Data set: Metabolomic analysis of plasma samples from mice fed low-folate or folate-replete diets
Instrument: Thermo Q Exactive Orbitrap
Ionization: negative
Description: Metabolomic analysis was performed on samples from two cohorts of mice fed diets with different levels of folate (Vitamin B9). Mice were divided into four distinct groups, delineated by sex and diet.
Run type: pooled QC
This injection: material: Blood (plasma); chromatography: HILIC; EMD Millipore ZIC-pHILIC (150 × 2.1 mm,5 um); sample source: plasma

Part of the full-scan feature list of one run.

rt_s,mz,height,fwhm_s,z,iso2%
383,153.031,1.4e5,9,-,-
383,403.045,7.6e4,18,-,-
383,153.055,7.5e4,15,-,-
383,131.010,7.0e4,14,-,-
383,857.525,5.9e4,53,-,-
383,861.556,5.4e4,25,-,-
383,308.015,5.2e4,18,-,-
383,257.078,5.1e4,14,-,-
383,144.046,5.1e4,80,-,-
383,461.161,5.0e4,23,-,-
383,378.964,4.5e4,9,-,-
383,859.539,4.4e4,29,-,-
383,565.197,4.4e4,12,-,-
383,330.001,4.2e4,19,-,-
383,408.975,4.2e4,22,-,-
383,96.009,4.1e4,144,-,-
384,162.078,2.5e5,15,-,-
384,176.057,7.9e4,16,-,-
384,100.041,7.7e4,19,-,-
384,265.120,7.2e4,13,-,-
384,218.046,7.2e4,20,-,-
384,409.095,7.1e4,16,-,-
384,186.057,5.7e4,14,-,-
384,380.131,4.7e4,21,-,-
384,405.975,4.6e4,8,-,-
384,157.077,4.5e4,15,-,-
384,988.682,4.2e4,12,-,-
384,139.999,3.7e4,15,-,-
384,881.304,3.6e4,7,-,-
384,295.229,3.6e4,32,-,-
386,407.173,3.1e5,12,1,-
386,142.067,2.9e5,18,-,-
386,445.130,1.6e5,15,1,-
386,330.997,1.4e5,22,-,-
386,226.068,1.2e5,25,-,-
386,142.999,1.1e5,20,-,-
386,374.117,9.6e4,25,1,-
386,580.181,7.4e4,14,-,-
386,156.054,6.7e4,15,-,-
386,465.305,6.4e4,47,-,-
